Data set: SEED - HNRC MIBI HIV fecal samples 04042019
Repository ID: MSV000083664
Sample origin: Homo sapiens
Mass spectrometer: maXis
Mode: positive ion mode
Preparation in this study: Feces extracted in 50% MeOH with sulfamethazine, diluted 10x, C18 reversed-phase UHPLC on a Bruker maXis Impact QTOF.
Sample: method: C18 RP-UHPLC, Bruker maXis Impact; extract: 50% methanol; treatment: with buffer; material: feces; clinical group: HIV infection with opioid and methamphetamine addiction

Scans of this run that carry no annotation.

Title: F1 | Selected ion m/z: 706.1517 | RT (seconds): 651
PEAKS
206.8942; 3
216.9220; 4
449.2855; 3
495.2682; 3
551.3267; 8
663.4554; 7
675.4991; 3
679.4621; 3
703.5492; 34
704.5585; 15
706.1473; 100

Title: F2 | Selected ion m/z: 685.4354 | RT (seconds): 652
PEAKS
685.4359; 100
685.5358; 1

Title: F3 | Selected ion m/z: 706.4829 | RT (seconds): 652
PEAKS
216.9223; 4
495.2675; 11
496.2635; 3
496.3248; 3
496.8329; 4
551.3295; 7
607.3881; 10
608.3923; 7
663.4635; 8
664.4563; 4
703.5527; 19
704.5549; 11
706.4835; 100

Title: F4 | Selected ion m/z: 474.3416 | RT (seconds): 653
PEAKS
208.0442; 16
209.0488; 3
471.3254; 2
471.3723; 2
472.3336; 4
474.3415; 100

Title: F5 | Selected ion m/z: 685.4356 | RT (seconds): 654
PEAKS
405.2624; 1
685.4360; 100

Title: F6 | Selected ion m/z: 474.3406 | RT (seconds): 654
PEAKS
82.9458; 1
208.0440; 11
209.0509; 5
210.0502; 1
471.3412; 1
472.3289; 1
474.3403; 100

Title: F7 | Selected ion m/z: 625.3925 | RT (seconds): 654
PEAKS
393.9725; 3
477.9901; 5
540.0057; 11
558.0204; 3
622.0300; 100
623.0314; 24
625.3928; 91

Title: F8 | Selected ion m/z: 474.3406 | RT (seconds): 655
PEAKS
208.0441; 14
209.0508; 7
210.0525; 1
474.3409; 100

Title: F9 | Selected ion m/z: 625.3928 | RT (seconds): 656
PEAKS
393.9716; 4
477.9924; 6
540.0059; 10
558.0187; 5
622.0280; 100
623.0314; 28
625.3908; 75

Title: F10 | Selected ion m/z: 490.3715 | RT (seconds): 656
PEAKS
90.9799; 3
158.9642; 3
216.9225; 2
243.1239; 2
487.3675; 3
488.3542; 3
490.3724; 100

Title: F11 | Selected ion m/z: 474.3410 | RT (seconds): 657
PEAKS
208.0441; 15
209.0506; 7
210.0515; 1
474.3408; 100

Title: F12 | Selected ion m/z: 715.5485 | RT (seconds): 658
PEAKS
216.9232; 5
713.4443; 100
715.5501; 65

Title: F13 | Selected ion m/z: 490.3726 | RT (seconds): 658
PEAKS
90.9783; 6
155.0706; 8
158.9648; 9
381.1948; 7
487.3416; 6
490.3747; 100

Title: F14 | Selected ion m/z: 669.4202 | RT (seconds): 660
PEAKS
158.9659; 1
216.9277; 1
226.9522; 1
311.2926; 2
667.4070; 1
669.4188; 100

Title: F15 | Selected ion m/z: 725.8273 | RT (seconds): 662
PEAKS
216.9273; 4
226.9523; 7
389.2519; 4
669.4114; 5
670.4274; 4
685.4343; 64
686.4362; 17
722.4918; 5
725.8290; 100

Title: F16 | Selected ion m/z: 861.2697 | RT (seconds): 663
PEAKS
226.9482; 4
583.8961; 3
861.2609; 100

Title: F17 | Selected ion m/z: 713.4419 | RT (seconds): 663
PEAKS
157.1261; 2
226.9488; 2
474.3481; 2
642.5120; 9
643.5211; 2
709.9712; 2
710.2327; 3
710.4805; 7
710.7347; 3
711.2138; 1
711.4398; 2
711.7635; 2
713.4432; 100

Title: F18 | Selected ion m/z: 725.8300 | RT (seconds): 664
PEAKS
669.4259; 4
685.4376; 31
686.4396; 28
687.4454; 6
710.2195; 4
722.2238; 3
725.8302; 100

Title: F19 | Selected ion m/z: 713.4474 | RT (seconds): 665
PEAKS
216.9218; 2
226.9545; 2
474.3472; 1
475.3399; 1
641.5264; 2
642.5192; 5
643.5165; 4
667.6736; 2
709.9836; 2
710.2267; 4
710.7523; 1
710.9852; 1
713.4444; 100

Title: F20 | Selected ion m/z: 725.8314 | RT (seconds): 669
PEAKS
216.9249; 6
467.3091; 2
496.3296; 2
641.4898; 3
642.5159; 5
685.4353; 16
686.4366; 9
722.5005; 6
723.0004; 3
725.8300; 100

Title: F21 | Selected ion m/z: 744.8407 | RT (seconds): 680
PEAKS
64.9816; 4
743.2542; 4
744.8411; 100

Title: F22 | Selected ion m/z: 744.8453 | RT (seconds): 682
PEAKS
327.2269; 15
409.2657; 4
438.2911; 4
438.7865; 5
583.3922; 4
609.4897; 10
610.4945; 5
621.4207; 3
744.8412; 100

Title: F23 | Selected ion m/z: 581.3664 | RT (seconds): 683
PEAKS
282.2837; 1
301.2119; 7
302.2233; 1
327.2290; 13
328.2317; 3
331.1767; 1
364.8490; 1
579.4951; 1
581.3663; 100

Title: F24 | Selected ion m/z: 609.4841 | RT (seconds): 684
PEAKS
226.9546; 6
327.2282; 100
328.2302; 22
606.5209; 4
607.5896; 5
609.4813; 51

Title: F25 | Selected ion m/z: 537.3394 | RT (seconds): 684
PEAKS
281.2977; 17
282.2805; 93
283.2836; 24
299.3072; 21
300.3090; 5
537.3394; 100

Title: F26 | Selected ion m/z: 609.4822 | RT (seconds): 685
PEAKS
90.9770; 4
327.2276; 100
328.2297; 21
607.6100; 4
609.4824; 34

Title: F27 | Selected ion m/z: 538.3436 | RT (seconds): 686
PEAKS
281.2953; 12
282.2809; 100
283.2846; 18
299.3075; 17
300.3109; 4
538.3439; 41

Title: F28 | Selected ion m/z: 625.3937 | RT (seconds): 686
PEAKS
331.9537; 2
455.9844; 2
477.9900; 4
540.0052; 7
541.0098; 3
558.0189; 3
622.0310; 64
623.0339; 16
625.3925; 100

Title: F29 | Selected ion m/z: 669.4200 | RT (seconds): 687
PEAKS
226.9530; 2
311.2928; 1
327.2274; 3
328.2369; 2
609.4996; 1
666.2144; 2
666.4562; 3
666.7008; 2
669.4189; 100

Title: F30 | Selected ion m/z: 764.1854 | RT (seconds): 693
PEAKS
761.5070; 7
764.1924; 100

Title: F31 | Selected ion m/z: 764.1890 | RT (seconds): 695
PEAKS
763.8162; 4
764.1887; 82
764.5235; 100

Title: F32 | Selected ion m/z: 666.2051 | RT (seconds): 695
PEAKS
133.0907; 11
233.1890; 17
361.2348; 10
663.4551; 51
663.6490; 15
663.9578; 42
664.4653; 23
664.6436; 14
666.2006; 100

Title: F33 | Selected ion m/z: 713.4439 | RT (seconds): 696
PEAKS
207.0325; 1
474.3461; 18
475.3386; 4
643.5254; 10
644.5223; 4
710.7551; 2
713.4443; 100

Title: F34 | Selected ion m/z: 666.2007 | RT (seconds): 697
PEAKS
89.0608; 10
133.0882; 9
158.9680; 7
226.9514; 8
233.1871; 10
663.4667; 15
663.9672; 13
664.4583; 16
664.5839; 8
666.2018; 100

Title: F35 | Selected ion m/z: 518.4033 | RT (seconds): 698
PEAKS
515.3555; 8
516.3582; 3
518.4021; 100

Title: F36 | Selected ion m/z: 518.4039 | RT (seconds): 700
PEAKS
515.3539; 6
516.3550; 4
518.4057; 100

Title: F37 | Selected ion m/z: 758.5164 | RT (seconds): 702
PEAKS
117.0930; 4
351.2303; 3
438.2896; 4
467.3062; 3
496.3317; 4
713.4418; 4
756.5566; 3
758.5216; 100

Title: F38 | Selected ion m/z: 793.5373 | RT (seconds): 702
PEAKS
451.2417; 3
669.4007; 4
713.4518; 5
757.4799; 6
759.0336; 4
764.5112; 5
764.8559; 7
790.7810; 3
793.5444; 100

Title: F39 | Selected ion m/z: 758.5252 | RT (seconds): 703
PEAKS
447.3013; 5
554.3657; 6
758.5231; 100

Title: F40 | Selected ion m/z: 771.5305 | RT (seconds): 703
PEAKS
123.0436; 4
644.5354; 5
768.5192; 4
769.0472; 4
771.5317; 100

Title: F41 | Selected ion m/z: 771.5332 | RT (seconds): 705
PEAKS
581.3611; 4
625.3948; 6
643.5240; 4
670.4131; 4
714.4473; 6
768.7784; 4
771.5303; 100

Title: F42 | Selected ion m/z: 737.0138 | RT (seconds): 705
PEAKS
407.2046; 6
474.3405; 39
475.3394; 10
625.3947; 4
626.4043; 5
669.4258; 7
735.4866; 11
737.0109; 100

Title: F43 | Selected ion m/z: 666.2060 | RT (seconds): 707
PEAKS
158.9648; 7
226.9504; 8
461.9937; 6
663.4264; 6
663.6477; 7
664.4758; 6
666.2016; 100

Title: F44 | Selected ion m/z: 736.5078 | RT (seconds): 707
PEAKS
474.3397; 31
475.3586; 7
669.4236; 7
670.4221; 4
736.5146; 100

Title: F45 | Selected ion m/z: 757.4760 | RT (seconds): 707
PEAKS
757.4716; 100
757.7505; 3

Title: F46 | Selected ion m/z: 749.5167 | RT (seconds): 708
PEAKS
451.2392; 3
581.3668; 5
625.3912; 3
669.4176; 6
714.9962; 4
746.7515; 3
747.0123; 4
747.2498; 5
749.5199; 100

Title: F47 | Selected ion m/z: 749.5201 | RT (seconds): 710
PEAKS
226.9518; 6
581.3677; 3
625.3820; 4
669.4171; 6
713.4449; 4
746.7518; 7
749.5211; 100

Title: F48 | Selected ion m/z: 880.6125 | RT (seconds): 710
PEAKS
467.3081; 4
880.6096; 100

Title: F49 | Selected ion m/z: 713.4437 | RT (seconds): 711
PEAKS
226.9512; 2
474.3424; 15
475.3398; 6
476.3646; 2
493.3212; 2
581.3630; 2
625.3923; 4
713.4448; 100

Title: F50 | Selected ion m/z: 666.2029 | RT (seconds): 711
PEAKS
226.9490; 9
525.8683; 6
663.4678; 5
663.6450; 7
666.2009; 100

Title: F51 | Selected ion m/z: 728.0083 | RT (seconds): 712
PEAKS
303.1412; 3
537.3478; 3
581.3610; 3
625.3870; 6
626.3958; 4
685.4346; 11
724.7491; 3
724.9862; 7
725.4961; 5
728.0090; 100

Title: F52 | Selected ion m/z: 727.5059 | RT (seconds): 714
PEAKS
581.3679; 6
626.3979; 4
669.4127; 3
685.4366; 13
686.4424; 6
692.4804; 3
724.5138; 4
724.7405; 9
725.0040; 6
725.2333; 6
725.4828; 4
727.5041; 100

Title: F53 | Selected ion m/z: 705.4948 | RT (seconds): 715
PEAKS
285.0123; 4
355.0740; 4
537.3402; 7
625.3831; 7
702.4546; 6
702.9742; 5
705.4936; 100

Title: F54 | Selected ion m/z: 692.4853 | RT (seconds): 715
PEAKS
233.1966; 4
287.1958; 5
625.4024; 9
625.5188; 7
692.4830; 100

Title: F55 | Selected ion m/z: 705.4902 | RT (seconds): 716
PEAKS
64.9782; 3
133.0861; 4
356.0743; 4
581.3774; 5
625.3973; 9
702.6914; 3
702.7399; 6
702.9805; 8
703.2165; 3
705.4899; 100

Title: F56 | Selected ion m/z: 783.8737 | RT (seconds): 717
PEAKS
781.1877; 5
783.8710; 100

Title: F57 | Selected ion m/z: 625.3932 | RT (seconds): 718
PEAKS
413.9775; 3
477.9908; 4
540.0066; 11
558.0177; 3
622.0292; 94
623.0331; 20
625.3927; 100

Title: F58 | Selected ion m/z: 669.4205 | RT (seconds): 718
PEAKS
158.9729; 1
226.9526; 3
665.9470; 8
666.2020; 14
666.4520; 16
666.5494; 1
666.6292; 1
666.7068; 7
666.9532; 4
667.1993; 3
667.7103; 1
669.4183; 100

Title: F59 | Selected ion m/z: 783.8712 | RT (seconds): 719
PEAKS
187.0382; 6
713.4450; 6
782.1805; 7
783.8715; 100

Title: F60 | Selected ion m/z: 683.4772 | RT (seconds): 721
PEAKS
137.9301; 7
158.9664; 10
216.9249; 11
226.9511; 11
493.3202; 6
537.3464; 5
680.4564; 9
680.7086; 11
680.9700; 6
681.2126; 9
683.4757; 100
